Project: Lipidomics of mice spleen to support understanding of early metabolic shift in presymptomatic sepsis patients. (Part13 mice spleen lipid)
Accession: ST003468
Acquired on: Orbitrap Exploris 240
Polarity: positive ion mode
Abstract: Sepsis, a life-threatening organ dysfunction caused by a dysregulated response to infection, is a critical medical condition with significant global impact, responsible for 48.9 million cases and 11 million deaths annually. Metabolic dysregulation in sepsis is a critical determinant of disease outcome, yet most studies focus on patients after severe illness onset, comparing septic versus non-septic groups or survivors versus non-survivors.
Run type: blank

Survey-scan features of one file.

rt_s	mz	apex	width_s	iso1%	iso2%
814	1206.693	9.5e4	3	-	-
815	984.256	2.1e5	3	-	-
815	712.609	1.5e5	5	49	-
815	717.563	1.1e5	5	-	-
815	768.671	7.9e4	3	-	-
815	779.248	7.8e4	14	-	-
815	876.531	7.1e4	78	-	-
815	212.143	6.8e4	6	-	-
816	982.257	2.0e5	5	-	-
816	1264.338	1.0e5	5	-	-
816	714.587	9.8e4	12	-	-
816	762.561	9.7e4	7	-	-
816	300.202	5.8e4	26	-	-
816	811.606	1.0e5	6	-	-
816	1047.109	9.4e4	3	-	-
816	993.816	8.3e4	25	-	-
816	226.891	7.8e4	51	-	-
816	380.337	6.4e4	82	-	-
816	927.689	6.1e4	7	-	-
816	565.855	5.6e4	4	-	-
817	1188.359	1.8e5	3	92	88
817	535.335	9.0e4	19	-	-
817	956.210	8.0e4	26	-	-
817	593.443	5.5e4	8	-	-
817	536.165	5.4e4	18	-	-
818	937.271	2.1e5	3	94	-
818	1174.355	1.4e5	3	114	108
818	682.180	1.0e5	17	-	-
818	847.621	9.7e4	5	-	-
818	538.539	9.7e4	48	-	-
818	642.479	9.5e4	15	-	-
818	615.488	6.9e4	25	-	-
818	914.677	6.5e4	9	-	-
818	436.400	5.8e4	79	-	-
818	936.269	2.1e5	4	-	-
818	607.460	7.6e4	11	-	-
818	251.047	6.5e4	85	-	-
818	791.588	5.9e4	9	-	-
818	557.348	5.8e4	4	-	-
818	804.247	5.3e4	4	-	-
819	591.496	1.7e5	10	-	-
819	952.578	8.8e4	48	-	-
819	624.138	7.9e4	7	-	-
819	813.594	7.1e4	9	-	-
819	584.438	7.0e4	7	-	-
819	346.880	5.4e4	20	-	-
819	291.253	5.2e4	24	-	-
819	469.329	5.1e4	8	-	-
820	941.704	1.2e5	12	-	-
820	418.880	9.5e4	67	-	-
820	702.536	8.4e4	57	-	-
820	301.141	8.3e4	9	-	-
820	759.901	7.6e4	5	-	-
820	833.507	7.5e4	13	-	-
820	755.221	6.9e4	12	-	-
820	600.520	5.9e4	31	-	-
820	675.513	5.2e4	5	-	-
820	646.598	4.7e4	4	-	-
820	447.345	1.4e5	28	-	-
820	802.248	1.0e5	5	-	-
820	666.464	6.6e4	3	-	-
820	775.567	6.5e4	18	-	-
820	661.495	6.2e4	8	-	-
820	391.342	5.2e4	9	-	-
821	592.500	6.2e4	5	-	-
821	818.593	4.9e4	8	-	-
822	984.258	1.6e5	5	70	38
822	728.602	6.9e4	44	-	-
822	1216.750	6.9e4	9	-	-
822	609.881	6.2e4	14	-	-
822	869.647	5.9e4	9	-	-
822	573.360	5.9e4	20	-	-
822	799.587	5.9e4	9	-	-
822	933.693	5.5e4	9	-	-
822	487.393	5.0e4	7	-	-
822	220.935	1.7e5	210	-	-
822	522.597	9.5e4	33	-	-
822	681.845	7.7e4	5	-	-
822	898.670	7.5e4	4	-	-
822	927.188	7.0e4	31	-	-
822	956.706	6.4e4	5	-	-
822	494.566	4.9e4	7	-	-
822	821.499	4.8e4	6	-	-
823	686.202	1.1e5	50	-	-
823	617.385	6.7e4	11	-	-
823	700.520	5.8e4	4	-	-
823	294.867	4.7e4	7	-	-
823	652.412	7.1e4	57	-	-
823	754.656	6.2e4	55	-	-
823	755.552	5.8e4	5	-	-
823	469.393	4.7e4	16	-	-
824	498.452	7.9e4	21	-	-
824	333.300	7.2e4	86	-	-
824	789.482	5.8e4	8	-	-
824	450.415	5.2e4	5	-	-
824	534.284	5.2e4	18	-	-
824	894.998	4.9e4	9	-	-
824	672.526	4.8e4	7	-	-
825	698.593	8.8e4	37	-	-
825	742.619	7.8e4	20	-	-
825	942.705	6.4e4	6	-	-
825	477.301	5.7e4	21	-	-
825	1020.698	5.4e4	19	-	-
825	615.411	5.0e4	5	-	-
825	640.588	1.4e5	30	-	-
825	707.495	1.4e5	30	-	-
825	509.540	8.2e4	3	-	-
825	711.521	7.6e4	13	-	-
825	776.573	7.1e4	11	-	-
826	687.506	6.6e4	7	-	-
826	736.612	6.3e4	11	-	-
826	875.318	4.8e4	9	213	-
827	1195.822	9.3e4	20	-	-
827	612.183	7.6e4	39	-	-
827	703.546	7.1e4	19	-	-
827	730.352	2.2e5	3	-	-
827	780.571	1.1e5	9	-	-
827	817.943	1.0e5	9	-	-
827	745.549	9.5e4	16	-	-
827	520.486	9.0e4	12	-	-
827	760.545	8.5e4	5	-	-
827	725.397	7.5e4	3	-	-
827	653.407	6.8e4	10	-	-
827	568.348	6.2e4	30	-	-
827	557.850	6.0e4	5	-	-
827	847.620	4.9e4	5	-	-
827	379.306	4.8e4	11	-	-
828	725.534	8.7e4	28	-	-
828	848.627	7.8e4	16	-	-
828	734.528	7.2e4	11	-	-
828	777.578	6.4e4	14	-	-
828	1189.337	5.2e4	3	-	-
828	909.557	5.0e4	10	-	-
829	425.915	6.8e4	18	-	-
829	703.509	6.0e4	11	-	-
829	485.388	5.2e4	24	-	-
829	464.431	5.0e4	7	-	-
829	833.608	4.8e4	9	-	-
829	624.138	4.8e4	4	-	-
829	937.753	7.6e4	26	-	-
829	688.521	7.3e4	79	-	-
829	748.215	6.0e4	7	-	-
829	402.358	5.6e4	25	-	-
829	752.661	5.4e4	12	-	-
829	541.450	5.3e4	64	-	-
829	792.569	5.1e4	7	-	-
829	1043.273	5.0e4	3	-	-
829	261.131	5.0e4	8	-	-
830	686.554	6.4e4	11	-	-
830	767.066	5.3e4	5	-	-
830	745.456	4.7e4	6	-	-
831	656.582	8.2e4	40	-	-
831	941.703	7.3e4	14	-	-
831	716.521	1.0e5	6	-	-
831	1012.288	6.9e4	3	-	-
831	670.597	6.4e4	11	-	-
831	732.447	6.1e4	9	-	-
831	810.706	4.8e4	13	-	-
832	756.634	1.6e5	15	48	-
832	922.770	1.5e5	8	61	-
832	628.381	1.2e5	18	-	-
832	641.591	8.1e4	19	-	-
832	927.728	7.9e4	7	69	-
832	757.555	6.7e4	10	-	-
832	486.867	6.2e4	67	-	-
832	579.361	5.6e4	21	-	-
833	950.802	2.2e5	5	63	-
833	628.551	2.1e5	14	43	-
833	633.507	1.1e5	17	-	-
833	955.759	8.8e4	8	71	-
833	776.574	8.6e4	13	-	-
833	1043.774	5.9e4	9	-	-
833	587.868	5.7e4	3	-	-
833	711.521	5.1e4	14	-	-
833	626.235	1.2e5	57	-	-
833	978.833	1.1e5	7	73	-
833	1006.865	7.9e4	7	86	-
833	784.573	7.5e4	4	-	-
833	363.311	5.8e4	22	-	-
834	772.567	1.2e5	13	-	-
834	806.595	8.5e4	9	-	-
834	943.701	7.2e4	6	-	-
834	631.393	6.7e4	18	-	-
834	685.617	5.8e4	7	-	-
834	971.736	5.3e4	8	-	-
834	319.284	4.6e4	9	-	-
835	789.578	8.3e4	10	-	-
835	749.548	8.1e4	36	-	-
835	1281.313	5.4e4	7	123	-
835	894.999	5.3e4	7	-	-
835	408.851	5.0e4	15	-	-
835	1058.275	1.5e5	4	68	41
835	701.860	8.1e4	16	-	-
835	225.131	5.4e4	5	-	-
835	847.620	5.3e4	3	-	-
836	694.522	7.9e4	6	-	-
836	832.607	7.6e4	17	-	-
836	856.305	7.5e4	21	86	-
836	875.984	7.4e4	9	-	-
836	1072.299	7.2e4	17	-	-
836	491.309	6.8e4	25	-	-
836	673.414	5.7e4	12	-	-
836	767.562	5.5e4	4	-	-
836	588.552	5.2e4	4	-	-
836	527.402	4.8e4	5	-	-
837	278.893	1.7e5	278	-	-
837	817.276	7.6e4	8	-	-
837	609.882	6.5e4	15	-	-
837	604.455	5.8e4	10	-	-
837	674.556	4.7e4	13	-	-
837	1276.408	1.9e5	3	116	106
837	1263.373	1.1e5	3	-	-
837	812.699	7.7e4	7	-	-
837	687.202	5.6e4	15	-	-
838	803.589	1.2e5	11	-	-
838	611.185	1.1e5	29	-	-
838	739.886	8.6e4	20	-	-
838	571.431	7.8e4	37	-	-
838	210.110	7.3e4	28	-	-
838	529.414	6.5e4	18	-	-
838	1043.272	4.9e4	7	-	-
839	585.444	6.5e4	3	-	-
839	565.855	6.4e4	24	-	-
839	573.359	6.3e4	59	-	-
839	855.971	5.7e4	12	-	-
839	672.526	5.1e4	59	-	-
839	1035.681	4.7e4	14	-	-
839	798.262	9.3e4	57	-	-
839	767.063	6.2e4	11	-	-
839	595.371	6.1e4	13	-	-
839	329.005	6.0e4	48	-	-
839	795.581	5.6e4	11	-	-
839	617.385	5.1e4	36	-	-
840	1056.276	1.8e5	4	105	81
840	636.555	6.3e4	28	-	-
840	985.231	6.2e4	11	-	-
840	584.438	5.6e4	66	-	-
840	529.332	5.5e4	13	-	-
840	898.666	5.1e4	19	-	-
840	294.867	5.0e4	54	-	-
840	549.918	5.0e4	7	-	-
840	673.496	4.9e4	7	-	-
841	695.021	9.0e4	34	-	-
841	805.493	8.7e4	83	-	-
841	584.359	5.2e4	5	-	-
841	279.159	5.2e4	5	-	-
841	840.621	6.5e4	6	-	-
841	769.563	6.5e4	9	-	-
841	736.612	6.4e4	16	-	-
842	669.622	1.1e5	41	-	-
842	868.745	5.2e4	11	-	-
842	731.579	5.0e4	5	-	-
842	719.537	4.9e4	6	-	-
843	728.495	1.0e5	48	-	-
843	730.534	8.3e4	49	-	-
843	615.455	7.5e4	32	-	-
843	964.711	7.2e4	19	-	-
843	596.607	4.9e4	9	-	-
843	1101.312	4.7e4	7	-	-
843	610.184	1.7e5	48	-	-
843	1010.290	1.4e5	3	83	71
843	212.143	7.6e4	55	-	-
843	617.466	7.3e4	52	-	-
843	760.551	6.9e4	12	-	-
843	933.694	6.3e4	9	-	-
843	300.202	6.0e4	6	-	-
843	815.595	5.8e4	4	-	-
843	770.651	4.8e4	10	-	-
844	1399.993	1.4e5	26	-	-
844	615.580	1.3e5	9	49	-
844	681.845	7.8e4	20	-	-
844	543.842	7.5e4	36	-	-
844	703.545	5.8e4	29	-	-
844	588.553	5.7e4	30	-	-
844	797.578	5.1e4	6	-	-
844	955.705	4.7e4	11	-	-
845	682.486	1.9e5	51	-	-
845	820.602	1.0e5	5	-	-
845	818.594	8.4e4	9	-	-
845	865.529	6.3e4	7	-	-
845	914.347	5.3e4	19	-	-
845	640.663	4.8e4	28	-	-
845	736.629	9.0e4	34	-	-
845	819.597	7.5e4	21	-	-
845	643.151	6.5e4	7	-	-
845	687.202	6.0e4	16	-	-
845	983.713	5.3e4	4	-	-
846	652.672	8.4e4	9	-	-
846	985.725	5.3e4	7	-	-
847	537.535	2.1e5	55	-	-
847	798.595	9.2e4	8	-	-
847	659.481	8.9e4	17	-	-
847	806.589	8.1e4	7	-	-
847	782.580	7.7e4	9	-	-
847	895.000	5.9e4	10	-	-
847	981.598	5.2e4	55	-	-
847	978.762	4.8e4	30	-	-
847	1400.997	7.9e4	34	-	-
847	796.579	6.9e4	8	-	-
847	817.276	6.3e4	25	-	-
847	335.126	4.7e4	6	-	-
848	687.443	1.6e5	49	-	-
848	559.518	9.5e4	17	-	-
848	757.638	5.8e4	35	-	-
848	876.266	5.2e4	6	-	-
848	953.039	4.9e4	5	-	-
849	726.625	8.4e4	48	-	-
849	604.456	7.4e4	8	75	-
849	782.687	6.7e4	10	-	-
849	745.595	6.7e4	28	62	-
849	623.803	5.6e4	23	-	-
849	534.283	5.3e4	17	-	-
849	304.896	1.1e5	175	-	-
849	736.474	7.2e4	23	-	-
849	775.566	5.7e4	13	-	-
849	549.918	5.4e4	4	-	-
849	628.464	5.0e4	45	-	-
849	811.605	4.8e4	3	-	-
850	740.640	1.4e5	9	52	-
850	1398.989	1.3e5	26	-	-
850	703.413	9.2e4	29	-	-
850	761.467	8.3e4	24	-	-
850	789.576	7.6e4	23	-	-
850	1014.252	6.8e4	47	-	-
850	776.473	6.7e4	80	-	-
850	791.588	6.6e4	55	-	-
850	840.623	5.8e4	13	-	-
850	593.442	4.9e4	28	-	-
851	684.203	2.2e5	60	-	-
851	721.506	2.1e5	24	-	-
851	889.303	1.6e5	3	82	39
851	888.303	1.4e5	3	-	-
851	796.703	9.3e4	9	-	-
851	869.647	7.0e4	19	-	-
851	425.914	5.3e4	49	-	-
851	222.113	9.1e4	100	-	-
851	832.606	8.4e4	8	-	-
851	734.528	6.9e4	20	-	-
851	789.483	6.1e4	28	-	-
851	510.400	5.9e4	52	-	-
852	801.588	8.5e4	11	-	-
852	777.575	6.6e4	10	-	-
852	875.652	6.3e4	17	-	-
852	703.508	5.8e4	13	-	-
852	701.860	5.7e4	29	-	-
852	711.521	4.9e4	7	-	-
852	1101.314	4.6e4	9	-	-
853	985.231	6.7e4	34	-	-
853	573.441	6.2e4	7	-	-
853	847.618	6.1e4	19	-	-
853	1043.272	5.7e4	7	-	-
853	812.697	5.2e4	8	-	-
853	1351.427	1.7e5	3	113	82
853	1350.428	1.2e5	3	-	-
853	1338.391	7.2e4	4	-	-
853	835.618	5.4e4	9	-	-
853	745.456	5.2e4	13	-	-
853	595.372	4.9e4	5	-	-
854	508.545	7.6e4	3	-	-
854	772.569	7.2e4	14	-	-
854	817.944	6.3e4	11	-	-
855	256.300	5.2e4	67	-	-
855	1131.294	1.2e5	9	-	-
855	753.563	6.4e4	18	-	-
855	675.510	5.2e4	7	-	-
856	1133.294	8.0e4	4	64	-
856	770.650	6.1e4	16	-	-
857	832.605	4.9e4	5	-	-
857	635.501	1.2e5	5	39	-
857	614.572	1.0e5	7	-	-
857	1006.864	7.8e4	13	63	-
857	579.535	6.3e4	6	-	-
857	836.621	4.7e4	9	-	-
858	782.687	7.2e4	11	-	-
858	818.593	7.0e4	26	-	-
858	686.505	6.7e4	70	-	-
858	848.629	5.8e4	7	-	-
858	624.138	5.2e4	11	-	-
858	1072.295	4.9e4	12	-	-
859	1114.354	1.9e5	4	109	98
860	1130.287	9.1e4	8	-	-
860	955.759	7.4e4	10	71	-
860	972.729	5.3e4	12	-	-
860	782.582	4.7e4	13	-	-
861	1132.293	1.2e5	4	-	-
861	778.588	1.2e5	12	-	-
861	1188.368	5.9e4	13	-	-
861	663.167	5.5e4	13	-	-
861	601.374	5.3e4	11	-	-
861	595.372	5.3e4	20	89	-
861	559.554	1.1e5	3	-	-
861	631.393	6.4e4	56	-	-
861	578.437	6.1e4	22	-	-
861	469.296	6.0e4	47	-	-
861	251.185	5.6e4	38	-	-
861	760.550	5.5e4	9	-	-
861	806.593	4.9e4	6	-	-
862	758.384	2.0e5	4	35	-
862	777.575	7.2e4	18	-	-
862	753.428	6.4e4	3	-	-
